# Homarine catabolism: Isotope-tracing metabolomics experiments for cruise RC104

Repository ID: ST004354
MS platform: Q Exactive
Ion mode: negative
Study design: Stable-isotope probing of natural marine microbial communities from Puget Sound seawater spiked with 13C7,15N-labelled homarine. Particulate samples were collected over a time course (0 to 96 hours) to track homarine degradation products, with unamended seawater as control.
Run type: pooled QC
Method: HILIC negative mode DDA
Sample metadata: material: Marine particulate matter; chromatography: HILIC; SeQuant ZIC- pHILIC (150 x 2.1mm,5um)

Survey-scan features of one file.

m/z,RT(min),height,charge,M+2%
106.016,23.97,6.6e4,-,-
250.094,23.97,3.4e4,-,-
186.051,23.97,3.2e4,-,-
236.078,23.97,3.1e4,-,-
259.095,23.97,2.9e4,-,-
70.029,23.97,2.9e4,-,-
173.056,23.97,2.4e4,-,-
117.029,23.99,4.4e4,-,-
181.061,23.99,4.2e4,-,-
212.017,23.99,3.8e4,-,-
211.062,23.99,3.7e4,-,-
234.099,23.99,3.5e4,-,-
146.046,23.99,3.4e4,-,-
226.073,23.99,3.0e4,-,-
193.036,23.99,2.9e4,-,-
147.038,23.99,2.9e4,-,-
185.082,23.99,2.2e4,-,-
210.051,24.01,4.5e4,-,-
102.987,24.01,4.1e4,-,-
121.998,24.01,3.7e4,-,-
105.957,24.01,3.4e4,-,-
192.052,24.01,3.4e4,-,-
124.058,24.01,3.4e4,-,-
224.067,24.01,3.0e4,-,-
61.025,24.01,2.8e4,-,-
230.104,24.01,2.8e4,-,-
95.032,24.01,2.1e4,-,-
205.159,24.03,7.8e4,-,-
61.036,24.03,7.4e4,-,-
134.960,24.03,6.7e4,-,-
151.038,24.03,2.6e4,-,-
182.027,24.03,2.6e4,-,-
207.088,24.05,8.6e4,-,-
131.990,24.05,6.9e4,-,-
121.014,24.05,4.4e4,-,-
61.004,24.05,4.0e4,-,-
229.073,24.05,3.6e4,-,-
228.069,24.05,3.5e4,-,-
185.056,24.05,2.8e4,-,-
61.003,24.05,2.5e4,-,-
112.984,24.05,2.3e4,-,-
111.988,24.07,6.3e4,-,-
147.055,24.07,6.1e4,-,-
195.088,24.07,3.3e4,-,-
109.032,24.08,2.2e4,-,-
174.078,24.10,4.2e4,-,-
200.067,24.10,3.6e4,-,-
129.066,24.10,3.5e4,-,-
123.032,24.10,3.2e4,-,-
109.998,24.10,3.1e4,-,-
222.063,24.10,2.9e4,-,-
260.079,24.10,2.7e4,-,-
234.063,24.10,2.6e4,-,-
125.046,24.12,3.9e4,-,-
224.067,24.12,3.3e4,-,-
89.980,24.14,9.0e4,-,-
117.029,24.14,5.9e4,-,-
153.049,24.14,4.8e4,-,-
141.984,24.14,3.9e4,-,-
83.028,24.14,3.8e4,-,-
246.063,24.14,3.4e4,-,-
212.132,24.14,2.9e4,-,-
68.016,24.14,2.7e4,-,-
99.988,24.16,4.9e4,-,-
193.036,24.16,4.8e4,-,-
126.055,24.16,4.4e4,-,-
129.091,24.16,3.7e4,-,-
158.056,24.16,2.8e4,-,-
155.035,24.16,2.8e4,-,-
71.024,24.16,2.8e4,-,-
258.099,24.16,2.7e4,-,-
106.048,24.18,4.9e4,-,-
211.279,24.18,4.5e4,-,-
212.874,24.18,4.5e4,-,-
226.073,24.18,3.0e4,-,-
161.054,24.18,2.6e4,-,-
141.049,24.19,3.9e4,-,-
95.032,24.19,3.4e4,-,-
272.924,24.19,2.8e4,-,-
109.046,24.19,2.1e4,-,-
131.045,24.21,6.7e4,-,-
142.013,24.21,5.7e4,-,-
161.082,24.21,5.1e4,-,-
167.065,24.21,4.6e4,-,-
203.093,24.21,4.5e4,-,-
151.070,24.21,4.0e4,-,-
152.082,24.21,3.6e4,-,-
155.056,24.21,3.6e4,-,-
186.051,24.21,3.5e4,-,-
83.019,24.21,3.3e4,-,-
119.043,24.21,3.3e4,-,-
163.070,24.21,3.2e4,-,-
133.014,24.21,3.1e4,-,-
134.043,24.21,2.8e4,-,-
153.077,24.21,2.8e4,-,-
123.667,24.21,2.4e4,-,-
117.029,24.23,7.2e4,-,-
225.062,24.23,4.3e4,-,-
182.027,24.23,4.2e4,-,-
67.001,24.23,4.2e4,-,-
64.005,24.23,4.1e4,-,-
211.083,24.23,3.9e4,-,-
194.068,24.23,3.9e4,-,-
76.011,24.23,3.5e4,-,-
109.032,24.23,2.2e4,-,-
188.954,24.25,6.4e4,-,-
184.036,24.25,4.9e4,-,-
214.933,24.25,4.6e4,-,-
145.040,24.25,4.0e4,-,-
201.041,24.25,3.8e4,-,-
262.094,24.25,3.3e4,-,-
99.044,24.25,2.5e4,-,-
151.033,24.27,5.1e4,-,-
216.052,24.27,4.0e4,-,-
131.043,24.27,3.9e4,-,-
144.040,24.27,3.5e4,-,-
149.082,24.27,3.3e4,-,-
260.079,24.27,3.1e4,-,-
68.009,24.27,2.6e4,-,-
121.059,24.27,2.6e4,-,-
233.068,24.29,5.1e4,-,-
117.003,24.29,3.4e4,-,-
109.998,24.29,3.4e4,-,-
227.057,24.29,3.2e4,-,-
211.912,24.29,3.0e4,-,-
192.060,24.29,2.6e4,-,-
111.007,24.29,2.3e4,-,-
210.051,24.31,4.9e4,-,-
140.053,24.31,3.8e4,-,-
137.071,24.31,3.0e4,-,-
145.014,24.31,2.6e4,-,-
138.913,24.31,2.5e4,-,-
246.099,24.33,4.9e4,-,-
151.038,24.33,4.3e4,-,-
239.078,24.33,3.8e4,-,-
173.056,24.33,3.6e4,-,-
206.068,24.34,6.0e4,-,-
259.919,24.34,4.9e4,-,-
94.011,24.34,4.1e4,-,-
173.977,24.34,3.0e4,-,-
152.034,24.37,3.6e4,-,-
196.036,24.37,3.6e4,-,-
186.066,24.37,2.5e4,-,-
238.948,24.38,7.7e4,-,-
174.973,24.38,3.9e4,-,-
236.078,24.38,3.5e4,-,-
138.038,24.40,7.2e4,-,-
106.048,24.40,5.7e4,-,-
161.035,24.40,5.3e4,-,-
280.905,24.40,4.4e4,-,-
112.058,24.40,4.3e4,-,-
124.027,24.40,4.0e4,-,-
146.046,24.40,3.9e4,-,-
155.009,24.40,3.8e4,-,-
198.955,24.40,3.0e4,-,-
127.998,24.40,2.8e4,-,-
99.007,24.42,7.0e4,-,-
136.039,24.42,5.0e4,-,-
204.088,24.42,4.7e4,-,-
228.069,24.42,4.6e4,-,-
195.088,24.42,4.1e4,-,-
212.018,24.42,2.7e4,-,-
111.038,24.44,4.8e4,-,-
82.048,24.44,3.9e4,-,-
112.984,24.44,3.9e4,-,-
239.923,24.45,4.8e4,-,-
63.999,24.45,4.3e4,-,-
175.025,24.45,4.2e4,-,-
110.036,24.45,3.9e4,-,-
156.029,24.45,3.8e4,-,-
251.078,24.45,3.1e4,-,-
117.029,24.47,7.2e4,-,-
167.065,24.47,4.2e4,-,-
129.066,24.49,4.6e4,-,-
179.045,24.49,4.5e4,-,-
304.920,24.49,4.1e4,-,-
131.045,24.51,7.5e4,-,-
121.998,24.51,5.4e4,-,-
79.016,24.51,4.6e4,-,-
211.062,24.51,3.7e4,-,-
174.030,24.54,5.8e4,-,-
398.869,24.54,4.2e4,-,-
75.027,24.54,3.2e4,-,-
105.018,24.56,6.9e4,-,-
183.051,24.56,5.9e4,-,-
142.013,24.56,5.1e4,-,-
186.078,24.56,4.9e4,-,-
248.079,24.56,4.8e4,-,-
128.009,24.56,4.7e4,-,-
95.979,24.56,3.4e4,-,-
115.029,24.58,6.7e4,-,-
142.050,24.58,5.6e4,-,-
204.052,24.58,5.5e4,-,-
244.084,24.58,4.7e4,-,-
162.041,24.58,4.0e4,-,-
84.021,24.59,8.2e4,-,-
232.083,24.59,7.7e4,-,-
230.068,24.59,7.2e4,-,-
188.046,24.59,6.7e4,-,-
178.025,24.59,5.3e4,-,-
